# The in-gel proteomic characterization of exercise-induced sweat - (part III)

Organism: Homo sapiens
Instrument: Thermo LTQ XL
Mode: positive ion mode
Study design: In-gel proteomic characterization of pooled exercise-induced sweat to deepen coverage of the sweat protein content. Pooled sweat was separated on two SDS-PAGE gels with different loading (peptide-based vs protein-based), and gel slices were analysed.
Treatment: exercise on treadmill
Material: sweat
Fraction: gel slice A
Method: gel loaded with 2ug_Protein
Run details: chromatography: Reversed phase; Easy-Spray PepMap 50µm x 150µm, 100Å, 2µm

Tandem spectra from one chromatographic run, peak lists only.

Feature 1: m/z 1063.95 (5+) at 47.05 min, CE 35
515.22[6]
602.28[6]
1008.06[7]
1027.06[9]
1031.95[6]
1034.07[30]
1037.86[7]
1129.38[10]
1157.87[40]
1175.10[8]
1179.65[83]
1196.89[29]
1201.36[100]
1234.63[6]
1243.20[6]
1259.90[8]
1264.21[6]
1268.78[9]

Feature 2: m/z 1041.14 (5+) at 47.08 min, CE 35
958.22[30]
960.10[31]
1008.34[25]
1020.47[85]
1021.84[28]
1022.71[28]
1023.87[37]
1024.50[45]
1025.29[33]
1154.28[25]
1157.73[100]
1161.48[22]
1179.47[32]
1183.36[34]
1201.29[76]
1205.48[52]
1220.82[27]
1321.94[27]

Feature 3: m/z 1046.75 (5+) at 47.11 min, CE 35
805.54[27]
925.13[31]
932.31[25]
1002.76[26]
1013.40[35]
1027.61[41]
1028.68[100]
1030.91[51]
1032.43[55]
1164.36[50]
1165.03[42]
1180.24[29]
1186.36[36]
1203.99[31]
1208.43[81]
1271.71[29]
1427.05[26]
1503.41[25]

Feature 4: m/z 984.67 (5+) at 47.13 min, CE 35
927.38[9]
928.13[11]
932.38[81]
962.15[8]
966.44[8]
967.57[24]
1013.38[13]
1051.24[16]
1074.39[15]
1076.49[9]
1080.21[42]
1114.00[11]
1176.06[12]
1178.13[9]
1193.61[30]
1199.11[9]
1242.36[43]
1242.99[100]

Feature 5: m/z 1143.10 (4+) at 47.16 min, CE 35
932.56[27]
951.44[34]
959.06[51]
1045.78[39]
1068.06[27]
1111.13[35]
1123.08[34]
1127.70[33]
1201.13[30]
1201.99[63]
1203.00[30]
1251.83[31]
1259.12[42]
1288.83[26]
1429.10[31]
1437.26[48]
1438.17[100]
1439.01[28]

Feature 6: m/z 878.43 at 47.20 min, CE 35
551.17[11]
651.46[11]
664.45[14]
692.34[8]
747.36[11]
761.40[12]
762.48[8]
763.39[11]
764.22[12]
765.40[48]
832.06[9]
833.42[25]
834.47[14]
843.57[23]
850.40[67]
859.63[28]
860.59[92]
861.59[100]

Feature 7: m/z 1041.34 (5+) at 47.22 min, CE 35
1004.54[17]
1007.85[40]
1010.42[24]
1020.34[35]
1022.90[35]
1024.26[44]
1024.92[27]
1026.90[24]
1029.20[19]
1074.70[17]
1106.11[24]
1130.04[28]
1157.90[20]
1159.19[34]
1165.85[21]
1201.08[100]
1218.79[17]
1317.17[24]

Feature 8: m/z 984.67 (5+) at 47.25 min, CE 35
840.99[9]
911.06[13]
927.81[16]
932.43[89]
967.82[12]
968.46[9]
1013.78[13]
1051.40[11]
1079.96[11]
1080.72[42]
1113.29[11]
1176.77[12]
1177.73[9]
1193.50[24]
1197.95[11]
1237.13[13]
1242.72[100]
1243.52[16]

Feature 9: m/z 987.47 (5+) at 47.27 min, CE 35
911.17[16]
932.40[57]
946.90[13]
967.67[19]
968.82[20]
1013.45[23]
1051.17[15]
1076.60[10]
1079.98[24]
1080.70[9]
1124.64[9]
1156.06[11]
1181.01[8]
1207.73[15]
1236.90[16]
1242.57[100]
1243.31[21]
1399.79[9]

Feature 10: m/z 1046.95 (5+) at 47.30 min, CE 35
964.43[26]
1003.85[25]
1007.59[21]
1015.49[27]
1016.72[48]
1020.16[50]
1023.00[33]
1028.72[71]
1029.62[100]
1030.62[25]
1031.91[25]
1136.40[26]
1164.74[39]
1165.46[42]
1191.37[41]
1204.34[37]
1208.27[86]
1242.73[40]

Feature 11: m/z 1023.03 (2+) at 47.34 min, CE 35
734.48[100]
735.53[16]
837.37[20]
850.21[15]
865.48[55]
866.49[14]
914.44[16]
966.58[43]
1079.62[34]
1180.58[26]
1208.72[31]
1293.58[35]
1294.62[15]
1307.84[18]
1311.55[35]
1312.65[15]
1698.95[24]
1700.02[16]

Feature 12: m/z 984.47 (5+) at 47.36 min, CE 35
927.70[13]
932.41[100]
967.31[17]
968.24[16]
1013.83[21]
1051.00[10]
1051.77[10]
1076.43[8]
1080.24[26]
1080.88[18]
1113.33[10]
1176.66[10]
1194.02[8]
1197.61[9]
1236.96[12]
1242.46[48]
1243.10[61]
1427.67[11]

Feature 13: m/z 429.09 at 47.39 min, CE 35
209.08[2]
319.01[4]
341.05[100]
356.68[1]
357.55[1]
358.36[7]
359.01[4]
369.02[2]
369.98[1]
372.64[1]
382.98[4]
384.32[1]
385.07[1]
409.30[1]
410.32[5]
411.10[7]

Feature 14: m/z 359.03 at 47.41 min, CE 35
157.05[3]
212.14[4]
268.09[4]
269.06[10]
270.04[24]
271.08[11]
286.27[3]
287.12[2]
299.04[4]
313.12[3]
314.84[6]
317.20[3]
318.01[4]
322.95[4]
327.02[9]
330.92[5]
341.01[100]
342.11[9]

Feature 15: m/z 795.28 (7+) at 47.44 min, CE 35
379.99[37]
758.48[55]
759.50[28]
762.96[30]
772.49[32]
776.88[44]
777.62[25]
780.08[100]
858.47[31]
878.35[26]
882.70[29]
903.94[50]
910.85[28]
926.20[50]
964.31[33]
968.83[26]
973.17[30]
1144.77[33]

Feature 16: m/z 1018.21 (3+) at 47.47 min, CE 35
475.30[33]
588.40[43]
716.46[81]
829.55[73]
942.76[100]
943.67[31]
1047.52[45]
1056.00[49]
1056.81[45]
1104.02[33]
1169.12[31]
1169.76[66]
1233.31[30]
1289.68[38]
1290.43[46]
1347.49[50]
1404.98[35]
1440.45[35]

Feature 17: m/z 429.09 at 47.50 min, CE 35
318.95[5]
325.12[2]
341.04[100]
357.97[4]
358.66[9]
369.07[2]
369.97[1]
383.15[3]
385.31[1]
401.07[1]
410.33[5]
411.09[10]
411.99[2]

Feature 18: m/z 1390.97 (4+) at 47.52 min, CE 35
951.10[54]
1201.77[53]
1316.17[48]
1343.39[100]
1375.03[28]
1437.65[83]
1438.57[26]
1474.87[30]
1480.28[35]
1481.01[44]
1488.86[26]
1524.12[30]
1556.64[41]
1561.69[82]
1595.77[48]
1627.88[31]
1633.11[58]
1830.58[42]

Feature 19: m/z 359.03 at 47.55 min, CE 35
212.07[3]
245.10[4]
267.26[4]
268.29[6]
269.03[14]
270.07[22]
271.12[8]
287.07[4]
315.07[4]
317.04[4]
318.00[5]
322.74[4]
327.01[10]
338.74[5]
340.32[15]
341.15[100]
342.14[7]
342.98[4]

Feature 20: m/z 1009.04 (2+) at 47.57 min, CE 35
758.30[27]
836.55[43]
837.21[57]
845.57[30]
932.64[43]
933.70[23]
942.94[20]
951.43[100]
952.25[19]
971.62[25]
972.56[19]
990.96[22]
991.77[27]
1045.59[52]
1046.56[21]
1084.94[18]
1201.73[58]
1202.75[32]

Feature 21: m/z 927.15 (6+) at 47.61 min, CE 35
780.20[35]
858.51[48]
882.06[32]
900.26[36]
904.00[100]
968.32[45]
973.06[34]
1000.77[33]
1009.02[34]
1110.74[39]
1129.70[50]
1138.15[35]
1138.83[29]
1144.37[39]
1179.54[35]
1182.05[38]
1201.38[78]
1296.95[28]

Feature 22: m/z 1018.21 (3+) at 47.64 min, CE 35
475.27[38]
588.44[38]
716.51[65]
829.57[65]
942.54[100]
943.45[53]
1055.99[33]
1056.83[46]
1112.79[55]
1160.93[41]
1169.26[36]
1169.94[57]
1233.59[42]
1281.41[59]
1289.99[69]
1348.04[34]
1404.49[44]
1440.25[47]

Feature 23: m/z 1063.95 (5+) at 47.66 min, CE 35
515.30[9]
1011.28[10]
1028.60[8]
1032.62[10]
1033.80[31]
1045.73[20]
1157.52[34]
1158.27[26]
1179.53[91]
1196.72[49]
1201.26[100]
1243.08[29]
1264.09[12]
1283.76[9]
1291.45[8]
1296.90[9]
1331.40[9]
1377.18[10]

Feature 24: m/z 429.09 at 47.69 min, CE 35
318.98[6]
341.05[100]
355.07[1]
358.52[10]
369.07[1]
383.10[3]
410.25[4]
411.05[9]
412.11[1]

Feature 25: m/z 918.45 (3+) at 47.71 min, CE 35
389.15[48]
780.06[29]
861.93[31]
872.64[36]
874.52[32]
885.72[42]
896.63[34]
899.57[76]
900.65[70]
901.53[41]
902.60[37]
909.23[31]
979.58[35]
1011.77[38]
1132.90[58]
1183.31[100]
1184.19[33]
1289.88[53]

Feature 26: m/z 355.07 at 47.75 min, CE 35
266.95[100]
269.00[1]
284.92[15]
314.00[1]
336.38[2]
337.11[5]
339.20[4]

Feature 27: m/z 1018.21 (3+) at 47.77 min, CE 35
475.36[34]
588.33[40]
716.45[59]
829.46[50]
942.50[100]
985.92[44]
1001.15[29]
1056.04[38]
1112.87[32]
1160.50[27]
1161.12[31]
1169.52[50]
1233.43[39]
1281.02[49]
1289.92[60]
1347.24[42]
1348.05[29]
1440.15[28]

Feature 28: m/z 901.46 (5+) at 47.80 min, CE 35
854.06[14]
858.70[37]
870.18[22]
871.10[16]
875.32[24]
878.29[12]
882.33[64]
883.31[11]
932.97[10]
961.55[32]
1029.76[11]
1033.97[18]
1062.13[39]
1090.40[100]
1110.73[13]
1123.11[13]
1138.57[23]
1144.60[31]

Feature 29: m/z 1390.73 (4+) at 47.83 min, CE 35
932.47[37]
951.33[37]
1201.24[74]
1201.95[50]
1202.58[47]
1316.04[43]
1344.51[33]
1437.73[88]
1480.49[38]
1481.29[54]
1506.24[72]
1523.69[40]
1543.65[46]
1561.54[95]
1580.82[57]
1594.89[100]
1633.31[36]
1708.41[33]

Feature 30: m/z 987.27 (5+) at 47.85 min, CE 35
848.26[7]
911.22[11]
928.21[16]
932.58[100]
933.48[9]
967.85[14]
968.86[13]
969.87[7]
1013.60[15]
1074.26[6]
1079.99[16]
1080.77[22]
1201.32[8]
1207.63[13]
1208.64[8]
1237.07[11]
1242.56[48]
1243.33[45]
